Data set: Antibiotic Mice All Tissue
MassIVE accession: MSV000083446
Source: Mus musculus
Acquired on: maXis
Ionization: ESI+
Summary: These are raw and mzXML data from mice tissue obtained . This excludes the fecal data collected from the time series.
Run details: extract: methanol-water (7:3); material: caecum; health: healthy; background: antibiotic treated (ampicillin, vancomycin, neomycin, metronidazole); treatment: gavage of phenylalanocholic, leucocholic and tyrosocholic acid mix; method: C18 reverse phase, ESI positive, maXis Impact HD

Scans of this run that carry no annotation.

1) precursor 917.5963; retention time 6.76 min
strong (>30%): 339.288 438.294 480.308
medium (5-30%): 340.292 439.303 462.295 481.309
weak (<5%): 142.026 198.055 216.063 266.281 284.291 308.291 419.247 420.285 421.288 440.308 463.307 482.308 496.331

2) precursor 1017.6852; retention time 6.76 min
strong (>30%): 184.071 438.298 496.340
medium (5-30%): 185.078 266.289 439.296 480.303 497.341 518.322 522.356 523.353 523.377 524.365 1017.683
weak (<5%): 104.102 125.058 142.026 198.053 221.221 252.999 370.061 420.277 438.227 498.331 504.380 519.314 520.328 522.294 540.372 642.211 960.070 1013.652

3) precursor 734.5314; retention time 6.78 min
strong (>30%): 266.283 438.298 439.300
medium (5-30%): 155.011 184.072 267.287 284.293 285.298 420.288 421.286
weak (<5%): 104.111 142.031 173.097 198.033 198.053 266.247 364.263 395.256 397.266 440.301

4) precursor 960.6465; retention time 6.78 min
strong (>30%): 522.353 523.357
medium (5-30%): 104.107 184.073 524.359
weak (<5%): 185.077 438.294 480.313 481.307

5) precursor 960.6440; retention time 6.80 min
strong (>30%): 522.354
medium (5-30%): 104.107 184.073 523.357 524.361
weak (<5%): 504.343

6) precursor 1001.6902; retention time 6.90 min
strong (>30%): 480.342 522.352
medium (5-30%): 104.106 184.072 464.312 481.350 482.356 483.363 502.324 504.330 523.356 524.356
weak (<5%): 105.111 277.202 297.290 299.148 310.304 365.307 465.326 483.239 503.332 518.335 544.341 583.447 602.236 625.457

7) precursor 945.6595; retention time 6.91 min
strong (>30%): 480.343
medium (5-30%): 481.347 482.358 483.356 486.296
weak (<5%): 104.106 464.310

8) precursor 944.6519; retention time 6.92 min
strong (>30%): 480.342 481.348
medium (5-30%): 104.106 482.359 483.359
weak (<5%): 184.071 464.309 486.302 502.334

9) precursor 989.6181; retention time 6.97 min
strong (>30%): 464.312
medium (5-30%): 341.303 446.300 465.315 466.317 508.303 522.357 526.311
weak (<5%): 106.049 173.021 310.315 342.311 354.300 421.271 527.324

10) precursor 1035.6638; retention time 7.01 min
strong (>30%): 508.376 510.353
medium (5-30%): 104.106 341.302 506.351 507.360 508.308 509.373 511.356 526.314
weak (<5%): 106.054 184.076 342.302 421.266 490.319 492.339 509.295 510.260 511.281 512.357 530.346 548.302 548.367

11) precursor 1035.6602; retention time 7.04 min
strong (>30%): 508.375 510.354
medium (5-30%): 184.073 506.360 507.364 509.374 511.353 512.367 526.309
weak (<5%): 104.105 105.100 173.023 341.297 421.269 452.312 496.332 509.296 513.361 548.296 550.357 570.351 622.014 658.395

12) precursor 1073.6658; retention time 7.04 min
strong (>30%): 548.296 548.368
medium (5-30%): 104.105 341.300 509.384 548.234 549.301 549.375 550.290 550.386
weak (<5%): 104.020 155.008 184.066 185.071 187.112 421.269 452.321 461.258 462.270 464.302 496.328 507.349 508.294 508.384 510.347 526.303 526.342 528.368 532.331 544.327

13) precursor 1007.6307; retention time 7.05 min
strong (>30%): 341.302 482.323
medium (5-30%): 104.105 216.065 341.246 342.304 480.303 480.352 482.278 483.329 497.325 508.307 510.367 526.308 530.346 548.285 548.368 1004.654
weak (<5%): 261.059 421.265 438.290 463.283 511.358 518.320

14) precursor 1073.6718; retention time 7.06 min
strong (>30%): 548.294 548.368
medium (5-30%): 104.108 184.072 341.298 506.359 508.373 510.342 530.359 549.289 549.376 550.301
weak (<5%): 120.074 158.059 346.140 462.260 469.265 482.324 526.326 527.335 546.406 570.365 577.369

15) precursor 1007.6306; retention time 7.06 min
strong (>30%): 341.304 342.309 482.322
medium (5-30%): 216.059 480.315 480.346 481.342 483.325 484.340 510.350 526.309 548.291 548.374
weak (<5%): 106.043 155.010 184.073 229.114 240.064 319.155 332.108 354.303 508.292 532.345 913.488

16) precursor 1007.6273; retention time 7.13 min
strong (>30%): 341.305 482.323
medium (5-30%): 342.306 464.315 465.312 483.327 526.272 526.314
weak (<5%): 104.109 106.049 341.240 343.310 421.278 461.377 484.330 506.347 522.369 548.311

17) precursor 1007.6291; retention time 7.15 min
strong (>30%): 341.304 482.324
medium (5-30%): 342.305 464.318 483.326 484.325 526.288
weak (<5%): 184.072 421.265 465.321 504.305 508.304 524.381 527.302 570.278

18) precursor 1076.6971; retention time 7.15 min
strong (>30%): 341.308 482.323
medium (5-30%): 342.309 464.315 483.332 548.296
weak (<5%): 216.056 310.310 342.282 367.314 421.272 465.309 466.306 479.226 480.301 484.331 496.318 504.301 598.419 599.395 1011.284

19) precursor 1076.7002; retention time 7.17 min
strong (>30%): 482.326
medium (5-30%): 341.306 464.319 465.331 482.233 483.326 524.370 526.287 548.310 598.396
weak (<5%): 342.307 483.280 504.284 508.345 513.350 598.270

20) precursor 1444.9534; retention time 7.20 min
strong (>30%): 482.323
medium (5-30%): 464.314 483.326 963.640 964.656 965.648
weak (<5%): 341.298 342.316 465.309 480.334 484.313 504.305 524.362

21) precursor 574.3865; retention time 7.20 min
strong (>30%): 184.075
medium (5-30%): 104.106 185.075 264.986 477.263
weak (<5%): 86.083 103.080 105.112 123.092 149.019 183.992 192.960 197.100 243.127 258.202 261.100 308.943 318.286 477.299 509.352 572.383

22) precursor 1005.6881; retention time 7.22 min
strong (>30%): 184.074 482.322 524.373
medium (5-30%): 341.305 464.312 483.327 522.357 525.377 526.289
weak (<5%): 185.076 342.306 421.271 484.331 504.301 506.355 523.350 527.289 527.390 546.350

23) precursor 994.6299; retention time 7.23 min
strong (>30%): 341.306 482.325 483.325 504.302
medium (5-30%): 104.109 184.072 216.065 245.085 342.307 355.284 464.256 464.314 465.319 482.265 484.326 505.325 524.354 524.385
weak (<5%): 221.042 367.323 526.305

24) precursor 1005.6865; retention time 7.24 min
strong (>30%): 184.073 524.369
medium (5-30%): 185.077 341.308 464.318 482.325 483.328 525.371 526.291
weak (<5%): 465.325 482.268 504.300 522.351 525.309 526.382 527.284 546.357

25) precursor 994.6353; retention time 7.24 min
strong (>30%): 341.303 482.325
medium (5-30%): 104.108 144.065 184.072 216.064 299.175 301.217 310.311 342.306 421.270 464.315 482.254 483.286 483.330 493.300 504.305 505.301 506.354 509.336 510.345 511.352 524.366 546.353 843.528 915.463
weak (<5%): 105.065 244.131 397.271

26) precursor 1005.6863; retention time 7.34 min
strong (>30%): 524.371
medium (5-30%): 104.107 184.074 525.377 526.375 546.350
weak (<5%): 185.077 480.339 506.361 523.936 603.450

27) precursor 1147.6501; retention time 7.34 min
strong (>30%): 524.369 525.375
medium (5-30%): 104.108 184.072 546.349
weak (<5%): 355.064 507.378 524.062 525.319 526.376 540.327 1147.654

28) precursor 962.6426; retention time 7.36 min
strong (>30%): 524.370
medium (5-30%): 104.106 184.071 496.336 506.350 524.301 525.371 526.380 546.349
weak (<5%): 258.107 487.267

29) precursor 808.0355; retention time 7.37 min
strong (>30%): 104.106 546.346 547.350
medium (5-30%): 184.077 185.068 255.165 487.283 524.356 525.384 545.340 548.367 572.348

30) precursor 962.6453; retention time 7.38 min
strong (>30%): 524.367 525.376
medium (5-30%): 104.108 184.073 526.372
weak (<5%): 496.333 506.343 524.289 546.341 546.372

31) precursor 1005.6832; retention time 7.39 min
strong (>30%): 524.371 525.370
medium (5-30%): 104.107 184.070 466.335 506.361 507.365 526.369 546.371 547.354
weak (<5%): 105.113 480.323 483.359 656.346

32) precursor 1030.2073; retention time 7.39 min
strong (>30%): 524.334 524.375 546.349
medium (5-30%): 104.111 105.109 525.207 525.384 526.380 527.377 546.298 547.359 548.370 590.201

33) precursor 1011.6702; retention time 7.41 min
strong (>30%): 546.354 547.365
medium (5-30%): 104.106 487.282 488.279 524.372 525.374 526.368 546.253 548.361 549.357 550.389 551.400
weak (<5%): 105.111 229.156 467.318 507.352 550.434

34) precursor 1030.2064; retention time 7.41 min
strong (>30%): 524.375 546.354
medium (5-30%): 104.107 466.334 524.316 525.378 546.281 547.358 548.344
weak (<5%): 216.068 467.351 525.256 651.230 1012.692

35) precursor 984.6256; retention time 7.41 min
strong (>30%): 524.369 546.350
medium (5-30%): 104.107 184.073 487.282 525.373 547.352
weak (<5%): 105.108 506.365 524.251 548.359

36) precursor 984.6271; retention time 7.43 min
strong (>30%): 524.372 546.352
medium (5-30%): 104.108 184.073 487.274 547.356 548.360
weak (<5%): 506.351 525.373 550.389

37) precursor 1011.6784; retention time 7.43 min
strong (>30%): 546.353 547.349
medium (5-30%): 104.108 487.282 524.379 526.389 548.369 550.384 551.380 572.371
weak (<5%): 104.089 184.071 467.353 488.280 496.342 506.361 525.355 525.379 550.265 573.346

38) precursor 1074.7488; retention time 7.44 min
strong (>30%): 466.325 524.370 550.376
medium (5-30%): 104.106 150.035 169.096 184.075 198.055 467.327 524.280 525.372 526.372 546.350 547.358 551.388 552.390 1074.759
weak (<5%): 450.312 539.382 548.378 1069.735

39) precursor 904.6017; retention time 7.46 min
strong (>30%): 466.327
medium (5-30%): 294.318 312.321 423.278 448.321 467.326 524.363 546.349
weak (<5%): 142.025 155.004 266.285 299.149 313.276 330.144 338.272 366.120 368.304 430.309 449.323 461.239 465.300 468.320 496.079

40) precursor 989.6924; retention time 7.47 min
strong (>30%): 524.374
medium (5-30%): 104.107 184.074 466.331 525.377 526.382 546.349 550.394 551.397
weak (<5%): 312.322 396.275 506.370 547.323 550.323
